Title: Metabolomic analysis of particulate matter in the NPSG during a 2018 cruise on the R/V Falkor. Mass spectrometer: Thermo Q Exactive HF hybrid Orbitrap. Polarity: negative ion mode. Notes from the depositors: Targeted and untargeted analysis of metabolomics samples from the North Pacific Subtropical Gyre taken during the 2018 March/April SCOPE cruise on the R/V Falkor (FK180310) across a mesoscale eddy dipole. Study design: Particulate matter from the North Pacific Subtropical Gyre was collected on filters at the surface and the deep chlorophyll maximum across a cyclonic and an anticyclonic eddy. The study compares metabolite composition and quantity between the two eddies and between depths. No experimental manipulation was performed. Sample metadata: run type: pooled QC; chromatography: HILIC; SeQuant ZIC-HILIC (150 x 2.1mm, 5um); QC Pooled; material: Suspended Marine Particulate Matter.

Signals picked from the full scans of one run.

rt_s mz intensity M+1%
1249 146.035 1.6e5 -
1249 144.056 1.6e5 -
1250 516.832 6.4e5 -
1250 102.989 3.2e5 -
1250 790.074 3.2e5 -
1250 402.372 2.9e5 -
1250 842.719 2.9e5 -
1250 732.429 2.5e5 -
1250 287.923 1.9e5 -
1250 728.760 1.9e5 -
1250 61.017 5.2e5 -
1252 622.297 5.2e5 -
1252 833.726 4.4e5 -
1252 814.731 3.3e5 -
1252 641.282 3.2e5 -
1252 568.304 3.1e5 -
1252 458.831 2.8e5 -
1252 550.320 2.0e5 -
1253 668.764 3.6e5 -
1253 342.883 2.5e5 -
1253 352.868 2.5e5 -
1254 186.078 2.9e5 -
1255 486.854 1.9e5 -
1256 735.748 3.2e5 -
1256 651.783 2.9e5 -
1256 93.008 2.5e5 -
1257 676.111 5.3e5 -
1257 377.880 2.1e5 -
1258 190.943 6.2e5 -
1258 715.755 5.4e5 52
1258 821.719 4.2e5 -
1258 795.406 3.9e5 -
1258 557.307 1.6e5 -
1258 356.375 4.3e5 -
1258 409.855 3.9e5 -
1258 800.730 3.4e5 -
1258 60.979 2.1e5 -
1258 524.806 2.0e5 -
1258 564.796 1.8e5 -
1259 684.109 6.6e5 -
1259 496.836 6.5e5 -
1259 752.758 5.9e5 -
1259 689.441 5.6e5 -
1259 462.868 4.1e5 -
1259 653.794 3.4e5 -
1259 780.233 3.1e5 -
1259 626.128 2.6e5 -
1259 606.785 2.6e5 -
1259 865.372 1.8e5 -
1260 549.319 6.2e5 -
1260 356.873 3.4e5 -
1260 588.300 3.3e5 -
1260 168.961 2.7e5 -
1260 180.926 2.3e5 -
1260 60.974 2.2e5 -
1260 111.019 1.9e5 -
1261 727.251 5.1e5 -
1261 302.891 3.8e5 -
1261 788.732 3.7e5 -
1261 545.819 2.6e5 -
1261 149.046 1.7e5 -
1262 60.967 6.5e5 -
1262 760.087 4.6e5 -
1262 750.261 3.2e5 -
1262 814.233 3.1e5 -
1262 91.021 2.3e5 -
1262 283.264 1.8e5 -
1263 768.737 5.1e5 -
1263 593.809 4.5e5 -
1263 738.113 4.2e5 -
1263 369.386 3.6e5 -
1263 800.772 2.7e5 -
1263 416.899 2.7e5 -
1264 534.816 4.5e5 -
1264 323.899 3.3e5 -
1264 747.748 3.2e5 -
1264 458.832 2.3e5 -
1264 237.932 2.0e5 -
1265 574.820 5.7e5 -
1265 878.708 4.4e5 -
1265 808.061 4.3e5 -
1265 704.767 3.5e5 -
1265 712.099 2.4e5 -
1265 181.958 2.1e5 -
1265 99.005 2.0e5 -
1265 782.742 1.9e5 -
1265 737.418 6.4e5 -
1265 759.408 5.8e5 -
1265 702.095 3.8e5 -
1265 507.334 3.3e5 -
1265 561.319 3.1e5 -
1265 82.974 2.8e5 -
1266 568.834 5.3e5 -
1266 833.723 3.4e5 -
1266 750.762 2.3e5 -
1267 811.763 3.9e5 -
1267 825.394 3.7e5 -
1267 81.014 2.3e5 -
1268 661.451 6.5e5 -
1268 694.766 4.6e5 -
